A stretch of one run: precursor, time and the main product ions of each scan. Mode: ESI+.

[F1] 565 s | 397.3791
[395.378 ... 81 / 395.332 ... 27 / 378.267 ... 25 / 323.203 ... 43 / 317.263 ... 45 / 303.318 ... 31 / 299.172 ... 37 / 287.278 ... 36 / 247.110 ... 27 / 243.205 ... 68 / 229.206 ... 34 / 217.192 ... 25 / 215.179 ... 54 / 199.074 ... 100 / 167.148 ... 42 / 147.114 ... 26 / 121.094 ... 33 / 101.095 ... 56 / 100.074 ... 38 / 95.088 ... 41 / 95.063 ... 30 / 93.073 ... 54]

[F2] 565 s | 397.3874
[395.395 ... 80 / 395.258 ... 73 / 338.333 ... 52 / 316.193 ... 59 / 299.254 ... 14 / 299.166 ... 87 / 277.287 ... 81 / 256.275 ... 60 / 247.247 ... 41 / 241.192 ... 62 / 215.182 ... 41 / 199.068 ... 65 / 187.150 ... 59 / 171.071 ... 34 / 161.130 ... 58 / 152.146 ... 59 / 151.152 ... 61 / 147.112 ... 45 / 122.104 ... 100 / 109.098 ... 66 / 97.095 ... 66]

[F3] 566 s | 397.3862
[397.383 ... 100 / 378.155 ... 11 / 299.151 ... 18 / 285.262 ... 12 / 261.255 ... 15 / 255.207 ... 11 / 181.161 ... 12 / 177.126 ... 15 / 175.147 ... 22 / 173.124 ... 11 / 163.105 ... 10 / 149.125 ... 11 / 141.090 ... 15 / 135.118 ... 19 / 125.077 ... 13 / 125.056 ... 10 / 123.119 ... 15 / 111.077 ... 12 / 111.066 ... 11 / 109.095 ... 13 / 107.088 ... 11 / 101.093 ... 11]

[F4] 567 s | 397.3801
[397.385 ... 100 / 395.367 ... 7 / 395.335 ... 9 / 299.162 ... 12 / 285.285 ... 8 / 275.270 ... 10 / 247.242 ... 9 / 239.200 ... 7 / 236.251 ... 10 / 225.112 ... 9 / 217.198 ... 8 / 215.197 ... 8 / 215.174 ... 7 / 206.097 ... 7 / 199.077 ... 14 / 191.104 ... 7 / 175.145 ... 7 / 167.106 ... 7 / 161.125 ... 9 / 156.097 ... 12 / 155.104 ... 8 / 95.088 ... 7]

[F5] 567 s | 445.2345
[443.307 ... 33 / 443.241 ... 63 / 429.082 ... 70 / 426.256 ... 91 / 419.972 ... 77 / 409.259 ... 67 / 387.151 ... 43 / 359.036 ... 75 / 281.135 ... 51 / 277.075 ... 44 / 223.054 ... 100 / 177.086 ... 73 / 161.089 ... 69 / 149.046 ... 58 / 123.083 ... 83 / 104.065 ... 72 / 99.040 ... 73 / 93.073 ... 15]

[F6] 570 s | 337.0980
[337.096 ... 100 / 335.230 ... 26 / 321.329 ... 21 / 321.167 ... 18 / 310.184 ... 15 / 275.172 ... 19 / 265.137 ... 19 / 261.153 ... 35 / 173.132 ... 26 / 149.093 ... 19 / 109.094 ... 17 / 97.094 ... 23]

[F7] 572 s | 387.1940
[385.292 ... 46 / 385.250 ... 100 / 385.218 ... 21 / 385.136 ... 14 / 369.295 ... 26 / 355.908 ... 23 / 350.176 ... 23 / 341.195 ... 34 / 339.331 ... 30 / 328.994 ... 15 / 301.377 ... 26 / 301.212 ... 6 / 297.077 ... 39 / 285.160 ... 18 / 265.921 ... 20 / 234.019 ... 15 / 223.063 ... 37 / 213.163 ... 34 / 189.156 ... 33 / 149.033 ... 37 / 113.054 ... 55]

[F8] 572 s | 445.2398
[445.236 ... 100 / 443.368 ... 21 / 443.307 ... 47 / 443.273 ... 23 / 443.203 ... 17 / 429.086 ... 17 / 393.244 ... 21 / 367.357 ... 28 / 361.033 ... 15 / 360.023 ... 36 / 345.290 ... 25 / 343.005 ... 16 / 279.127 ... 26 / 276.077 ... 18 / 265.214 ... 21 / 239.145 ... 12 / 237.153 ... 22 / 229.168 ... 19 / 208.944 ... 14 / 191.118 ... 18 / 179.179 ... 26 / 135.091 ... 16]

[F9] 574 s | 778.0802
[778.079 ... 17 / 736.991 ... 16 / 736.059 ... 33 / 736.020 ... 42 / 693.990 ... 100 / 614.562 ... 11 / 561.977 ... 22 / 541.958 ... 10 / 449.958 ... 11 / 429.951 ... 12 / 401.951 ... 11 / 350.262 ... 11 / 331.241 ... 10 / 291.221 ... 22 / 277.963 ... 11 / 251.965 ... 13 / 245.015 ... 17 / 235.124 ... 14 / 203.131 ... 11 / 175.144 ... 16 / 159.139 ... 14 / 117.088 ... 13]

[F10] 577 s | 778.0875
[737.047 ... 11 / 736.044 ... 33 / 694.996 ... 11 / 693.991 ... 100 / 676.975 ... 10 / 561.964 ... 25 / 523.931 ... 14 / 468.295 ... 13 / 449.985 ... 16 / 440.010 ... 10 / 429.947 ... 15 / 355.971 ... 12 / 337.107 ... 14 / 320.951 ... 12 / 318.916 ... 10 / 317.949 ... 10 / 309.248 ... 10 / 264.935 ... 10 / 245.929 ... 13 / 236.949 ... 9 / 226.908 ... 11 / 215.172 ... 12]

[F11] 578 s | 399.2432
[397.377 ... 8 / 397.265 ... 10 / 397.133 ... 14 / 381.180 ... 13 / 361.273 ... 23 / 361.239 ... 16 / 339.177 ... 18 / 338.141 ... 19 / 334.937 ... 19 / 300.177 ... 20 / 299.170 ... 100 / 299.128 ... 39 / 296.184 ... 28 / 279.241 ... 24 / 199.078 ... 28 / 188.095 ... 5 / 165.095 ... 33]

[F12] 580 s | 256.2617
[256.259 ... 100 / 238.021 ... 18 / 219.168 ... 32 / 213.951 ... 32 / 195.195 ... 19 / 137.098 ... 21 / 113.058 ... 5]

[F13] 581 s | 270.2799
[270.283 ... 100 / 254.204 ... 12 / 253.190 ... 10 / 163.112 ... 17]

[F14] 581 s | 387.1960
[387.194 ... 100 / 385.304 ... 14 / 385.276 ... 8 / 385.233 ... 11 / 384.273 ... 14 / 371.181 ... 15 / 351.211 ... 19 / 341.204 ... 10 / 340.172 ... 11 / 307.157 ... 17 / 241.133 ... 7 / 226.053 ... 15 / 223.066 ... 24 / 168.999 ... 13 / 167.101 ... 3 / 157.083 ... 8 / 121.113 ... 15]

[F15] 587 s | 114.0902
[114.092 ... 100 / 114.073 ... 17 / 114.054 ... 18 / 113.059 ... 14]

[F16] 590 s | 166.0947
[166.095 ... 100 / 149.059 ... 16 / 148.087 ... 12 / 142.974 ... 25]

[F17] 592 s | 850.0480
[850.058 ... 62 / 809.016 ... 23 / 808.009 ... 100 / 759.597 ... 4 / 675.991 ... 15 / 655.983 ... 9 / 597.401 ... 7 / 543.984 ... 5 / 471.941 ... 4 / 451.960 ... 4 / 445.137 ... 5 / 359.953 ... 9 / 349.982 ... 5 / 319.919 ... 5 / 299.928 ... 6 / 285.032 ... 4 / 271.115 ... 5 / 268.023 ... 4 / 261.975 ... 4 / 232.921 ... 4 / 229.933 ... 4 / 227.931 ... 4]

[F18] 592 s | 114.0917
[114.093 ... 100 / 96.080 ... 10]

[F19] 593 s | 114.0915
[114.410 ... 8 / 114.091 ... 100]

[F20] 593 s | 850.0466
[809.029 ... 16 / 808.964 ... 13 / 808.894 ... 8 / 808.041 ... 60 / 807.982 ... 100 / 807.854 ... 7 / 807.812 ... 6 / 675.977 ... 12 / 675.913 ... 6 / 564.016 ... 6 / 563.989 ... 6 / 563.942 ... 7 / 543.976 ... 12 / 410.014 ... 6 / 391.934 ... 7 / 299.915 ... 8 / 297.859 ... 5 / 267.013 ... 5 / 249.894 ... 8 / 233.187 ... 5 / 212.919 ... 6 / 173.145 ... 7]

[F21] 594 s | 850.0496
[850.037 ... 70 / 810.014 ... 7 / 808.987 ... 28 / 808.071 ... 15 / 807.986 ... 100 / 677.975 ... 7 / 675.960 ... 16 / 633.977 ... 7 / 563.981 ... 12 / 563.952 ... 13 / 543.950 ... 9 / 471.937 ... 11 / 463.229 ... 8 / 451.969 ... 8 / 431.926 ... 8 / 411.925 ... 16 / 319.932 ... 15 / 267.960 ... 7 / 256.975 ... 7 / 235.954 ... 8 / 227.927 ... 12 / 175.980 ... 7]

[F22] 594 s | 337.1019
[337.104 ... 100 / 335.185 ... 11 / 320.299 ... 9 / 255.981 ... 3 / 253.131 ... 13 / 199.819 ... 3 / 121.086 ... 15]

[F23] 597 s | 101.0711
[101.069 ... 100 / 98.022 ... 13 / 94.949 ... 6]

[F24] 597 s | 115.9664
[115.963 ... 100 / 110.962 ... 7 / 108.960 ... 12 / 104.010 ... 12 / 98.965 ... 8 / 95.959 ... 11 / 93.925 ... 8 / 92.948 ... 7]

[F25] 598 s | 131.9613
[131.964 ... 7 / 122.974 ... 8 / 121.964 ... 100 / 118.961 ... 7 / 115.948 ... 8 / 111.017 ... 16]

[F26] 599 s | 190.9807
[172.980 ... 7 / 169.968 ... 4 / 169.042 ... 6 / 168.978 ... 4 / 168.956 ... 4 / 167.967 ... 100 / 167.923 ... 5 / 150.965 ... 7 / 149.957 ... 34 / 146.983 ... 6 / 124.095 ... 3 / 123.975 ... 5 / 108.959 ... 7 / 107.969 ... 6 / 106.977 ... 4 / 105.962 ... 38 / 105.936 ... 5]

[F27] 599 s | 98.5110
[96.006 ... 79 / 90.955 ... 43 / 87.013 ... 100 / 86.996 ... 59]

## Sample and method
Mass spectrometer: maXis
Preparation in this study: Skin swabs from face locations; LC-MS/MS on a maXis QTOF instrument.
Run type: pooled QC
Dataset: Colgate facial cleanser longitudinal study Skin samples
